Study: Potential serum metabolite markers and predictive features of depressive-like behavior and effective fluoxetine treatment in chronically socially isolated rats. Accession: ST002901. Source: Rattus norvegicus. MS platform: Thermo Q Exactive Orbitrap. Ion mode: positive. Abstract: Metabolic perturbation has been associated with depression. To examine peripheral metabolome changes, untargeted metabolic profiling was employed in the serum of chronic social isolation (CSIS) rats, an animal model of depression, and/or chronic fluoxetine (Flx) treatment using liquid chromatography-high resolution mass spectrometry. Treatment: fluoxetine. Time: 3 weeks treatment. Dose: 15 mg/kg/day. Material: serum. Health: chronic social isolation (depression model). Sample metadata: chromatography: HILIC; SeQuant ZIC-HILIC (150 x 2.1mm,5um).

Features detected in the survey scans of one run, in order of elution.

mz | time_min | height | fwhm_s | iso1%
138.0542 | 9.97 | 1.5e6 | 16 | -
182.9847 | 9.97 | 1.4e6 | 39 | -
245.1601 | 9.97 | 1.3e6 | 19 | -
138.9950 | 9.97 | 5.4e5 | 22 | -
197.0002 | 9.97 | 3.5e5 | 32 | -
224.0110 | 9.97 | 1.7e5 | 29 | -
223.9878 | 9.97 | 1.5e5 | 55 | -
144.0928 | 10.02 | 1.4e6 | 16 | -
160.0751 | 10.02 | 1.1e6 | 10 | -
164.0699 | 10.02 | 1.0e6 | 13 | -
295.1278 | 10.02 | 5.2e5 | 16 | -
128.0702 | 10.02 | 4.7e5 | 55 | -
188.0700 | 10.02 | 4.3e5 | 16 | -
530.2152 | 10.02 | 4.0e5 | 13 | -
248.1596 | 10.02 | 3.0e5 | 13 | -
95.0489 | 10.08 | 7.4e5 | 10 | -
73.0881 | 10.08 | 1.5e5 | 22 | -
180.0862 | 10.13 | 7.3e5 | 19 | -
154.9897 | 10.13 | 5.1e5 | 26 | -
122.0267 | 10.13 | 2.8e5 | 71 | -
168.0651 | 10.18 | 2.2e5 | 13 | -
121.0806 | 10.23 | 1.3e6 | 10 | -
68.0494 | 10.23 | 4.0e5 | 10 | -
71.0620 | 10.23 | 2.6e5 | 10 | -
261.1435 | 10.23 | 1.3e5 | 13 | -
116.0565 | 10.29 | 7.2e5 | 13 | -
158.0807 | 10.29 | 5.5e5 | 23 | -
257.0209 | 10.29 | 5.3e5 | 13 | -
253.1152 | 10.29 | 2.5e5 | 16 | -
312.1099 | 10.29 | 2.0e5 | 13 | -
120.0652 | 10.29 | 1.8e5 | 20 | -
184.9853 | 10.29 | 1.1e5 | 16 | -
79.0415 | 10.29 | 8.4e4 | 79 | -
67.0291 | 10.29 | 7.0e4 | 16 | -
148.0965 | 10.34 | 5.0e5 | 26 | -
180.0215 | 10.34 | 1.1e5 | 20 | -
786.5974 | 10.34 | 9.7e4 | 23 | -
703.5725 | 10.34 | 6.2e4 | 20 | -
178.0858 | 10.40 | 1.5e6 | 13 | -
61.0398 | 10.40 | 1.2e6 | 36 | -
141.0656 | 10.40 | 2.4e5 | 23 | -
111.0552 | 10.40 | 1.6e5 | 13 | -
128.1068 | 10.40 | 7.4e4 | 20 | -
114.0548 | 10.40 | 7.2e4 | 16 | -
88.0504 | 10.40 | 4.8e4 | 16 | -
125.0706 | 10.40 | 4.7e4 | 20 | -
174.1273 | 10.40 | 4.5e4 | 16 | -
97.0758 | 10.40 | 3.6e4 | 20 | -
245.1489 | 10.45 | 9.7e5 | 20 | 13
123.0550 | 10.45 | 8.4e5 | 16 | 6
134.0808 | 10.45 | 7.6e5 | 10 | -
255.0969 | 10.45 | 4.3e5 | 10 | -
144.1079 | 10.45 | 1.4e5 | 16 | -
297.1435 | 10.45 | 1.0e5 | 23 | -
125.1072 | 10.45 | 8.4e4 | 20 | -
176.1277 | 10.45 | 8.2e4 | 16 | -
172.0964 | 10.45 | 6.3e4 | 16 | -
144.0806 | 10.45 | 5.5e4 | 16 | -
171.1125 | 10.45 | 4.9e4 | 13 | -
97.0395 | 10.45 | 4.8e4 | 13 | -
152.0702 | 10.45 | 4.2e4 | 13 | -
200.1277 | 10.45 | 3.9e4 | 13 | -
199.1800 | 10.45 | 3.9e4 | 16 | -
100.0391 | 10.45 | 3.7e4 | 13 | -
156.1380 | 10.45 | 2.7e4 | 13 | -
140.0679 | 10.51 | 1.2e6 | 16 | -
64.0159 | 10.51 | 1.0e6 | 26 | -
105.0421 | 10.51 | 6.9e5 | 20 | -
194.1172 | 10.51 | 5.7e5 | 16 | -
280.1383 | 10.51 | 5.4e5 | 16 | 13
146.1172 | 10.51 | 5.3e5 | 13 | -
456.1850 | 10.51 | 5.2e5 | 26 | -
88.0755 | 10.51 | 4.8e5 | 20 | -
86.0598 | 10.51 | 4.0e5 | 16 | -
231.1447 | 10.51 | 3.2e5 | 10 | -
171.1488 | 10.51 | 2.2e5 | 23 | -
216.1226 | 10.51 | 2.1e5 | 26 | -
196.0964 | 10.51 | 1.3e5 | 13 | -
545.3417 | 10.51 | 1.0e5 | 26 | -
204.1338 | 10.51 | 9.7e4 | 16 | -
782.5655 | 10.51 | 9.3e4 | 29 | -
173.0782 | 10.51 | 8.6e4 | 13 | -
518.3211 | 10.51 | 8.4e4 | 13 | -
181.0589 | 10.51 | 8.2e4 | 13 | -
151.0961 | 10.51 | 8.1e4 | 20 | -
82.0416 | 10.51 | 7.8e4 | 30 | -
222.1134 | 10.51 | 7.2e4 | 56 | -
212.1485 | 10.51 | 6.3e4 | 16 | -
546.3511 | 10.51 | 6.1e4 | 16 | -
129.1019 | 10.51 | 6.0e4 | 16 | -
228.1956 | 10.51 | 5.6e4 | 13 | -
118.0652 | 10.51 | 5.4e4 | 13 | -
124.0756 | 10.51 | 5.2e4 | 13 | -
222.0853 | 10.51 | 4.6e4 | 16 | -
96.0442 | 10.51 | 4.4e4 | 20 | -
251.1847 | 10.51 | 3.8e4 | 13 | -
168.1227 | 10.51 | 3.7e4 | 13 | -
96.9216 | 10.51 | 3.6e4 | 13 | -
171.1376 | 10.51 | 3.5e4 | 13 | -
85.0840 | 10.51 | 3.5e4 | 16 | -
356.3512 | 10.51 | 3.5e4 | 16 | -
90.9765 | 10.51 | 3.2e4 | 13 | -
112.0866 | 10.51 | 3.1e4 | 13 | -
259.0918 | 10.56 | 1.4e6 | 13 | -
262.1278 | 10.56 | 3.4e5 | 16 | -
212.0946 | 10.56 | 2.9e5 | 26 | -
195.1224 | 10.56 | 1.7e5 | 29 | -
168.0384 | 10.56 | 1.4e5 | 16 | -
175.1073 | 10.56 | 9.5e4 | 13 | -
215.1386 | 10.56 | 8.6e4 | 13 | -
192.1014 | 10.56 | 8.6e4 | 26 | -
69.0447 | 10.56 | 7.7e4 | 23 | -
213.1230 | 10.56 | 7.6e4 | 16 | -
208.0600 | 10.56 | 7.4e4 | 20 | -
155.1176 | 10.56 | 7.1e4 | 20 | -
111.0914 | 10.56 | 5.9e4 | 16 | -
284.3304 | 10.56 | 5.7e4 | 16 | -
160.0368 | 10.56 | 5.6e4 | 13 | -
167.0125 | 10.56 | 5.4e4 | 13 | -
82.0524 | 10.56 | 4.7e4 | 66 | -
227.0835 | 10.56 | 4.5e4 | 20 | -
239.1481 | 10.56 | 4.3e4 | 13 | -
154.0858 | 10.56 | 3.5e4 | 13 | -
352.3200 | 10.56 | 2.9e4 | 16 | -
79.9895 | 10.62 | 1.0e6 | 10 | -
123.0852 | 10.62 | 9.7e5 | 23 | 10
143.0812 | 10.62 | 6.9e5 | 10 | -
265.1111 | 10.62 | 5.2e5 | 17 | -
144.9819 | 10.62 | 5.1e5 | 55 | -
102.1276 | 10.62 | 2.5e5 | 30 | -
146.1649 | 10.62 | 1.3e5 | 13 | -
88.1118 | 10.62 | 1.0e5 | 26 | -
182.0574 | 10.67 | 7.9e5 | 17 | -
166.0860 | 10.67 | 7.3e5 | 13 | -
146.0808 | 10.67 | 6.4e5 | 17 | -
196.0732 | 10.67 | 2.5e5 | 33 | -
66.0339 | 10.67 | 1.4e5 | 355 | -
103.0388 | 10.73 | 1.1e6 | 20 | -
157.0971 | 10.73 | 9.3e5 | 17 | -
102.0912 | 10.73 | 8.1e5 | 13 | 10
212.9557 | 10.73 | 1.3e5 | 23 | -
83.0692 | 10.73 | 8.8e4 | 40 | -
85.0265 | 10.73 | 8.3e4 | 30 | -
794.6135 | 10.78 | 1.4e6 | 10 | -
323.2167 | 10.78 | 1.2e6 | 13 | -
712.6508 | 10.78 | 1.1e6 | 13 | -
284.0288 | 10.78 | 7.1e5 | 13 | -
140.9947 | 10.78 | 6.6e5 | 13 | -
274.8726 | 10.78 | 2.7e5 | 20 | -
60.0808 | 10.78 | 2.2e5 | 23 | -
112.8956 | 10.78 | 2.2e5 | 23 | -
80.9866 | 10.78 | 2.1e5 | 13 | -
526.7562 | 10.78 | 1.2e5 | 13 | -
100.1116 | 10.78 | 1.0e5 | 36 | -
534.2947 | 10.78 | 8.4e4 | 30 | -
166.9505 | 10.84 | 4.8e5 | 13 | -
126.9206 | 10.84 | 2.4e5 | 13 | -
190.9116 | 10.84 | 1.8e5 | 17 | -
60.0803 | 10.84 | 1.7e5 | 23 | -
106.9504 | 10.84 | 1.1e5 | 23 | -
114.8926 | 10.84 | 7.2e4 | 23 | -
102.0912 | 10.89 | 5.9e5 | 23 | 13
103.0865 | 10.89 | 2.3e5 | 10 | -
162.1214 | 10.95 | 1.3e6 | 23 | -
64.0159 | 10.95 | 7.7e5 | 13 | -
134.0810 | 10.95 | 6.4e5 | 13 | -
162.1255 | 10.95 | 4.7e5 | 27 | -
79.0289 | 10.95 | 4.1e5 | 483 | -
67.0417 | 10.95 | 3.9e5 | 46 | -
162.1669 | 10.95 | 3.1e5 | 23 | -
162.0953 | 10.95 | 3.0e5 | 23 | -
233.0781 | 10.95 | 2.3e5 | 27 | -
162.0552 | 10.95 | 2.1e5 | 27 | -
106.0522 | 10.95 | 7.3e4 | 16 | -
83.0804 | 10.95 | 6.8e4 | 62 | -
77.0911 | 10.95 | 5.7e4 | 23 | -
87.0997 | 10.95 | 5.5e4 | 23 | -
158.0941 | 11.00 | 3.9e5 | 10 | -
184.0938 | 11.00 | 3.7e5 | 23 | -
154.9898 | 11.00 | 1.9e5 | 29 | -
69.0447 | 11.00 | 1.0e5 | 26 | -
189.0517 | 11.00 | 8.0e4 | 13 | -
380.2550 | 11.00 | 7.7e4 | 23 | -
107.0602 | 11.00 | 5.1e4 | 59 | -
182.9848 | 11.06 | 1.2e6 | 26 | -
144.9819 | 11.06 | 1.0e6 | 23 | -
141.1132 | 11.06 | 8.7e5 | 23 | 9
88.0755 | 11.06 | 5.3e5 | 26 | -
146.9801 | 11.06 | 4.9e5 | 23 | -
130.1588 | 11.06 | 4.8e5 | 26 | -
60.0558 | 11.06 | 4.7e5 | 20 | -
197.0004 | 11.06 | 2.7e5 | 26 | -
138.9949 | 11.06 | 2.7e5 | 29 | -
171.1489 | 11.06 | 2.3e5 | 46 | -
224.0112 | 11.06 | 1.4e5 | 20 | -
180.0214 | 11.06 | 1.1e5 | 13 | -
139.9875 | 11.06 | 8.6e4 | 16 | -
223.9879 | 11.06 | 7.4e4 | 20 | -
155.1177 | 11.06 | 7.0e4 | 23 | -
158.1172 | 11.11 | 1.1e6 | 29 | 10
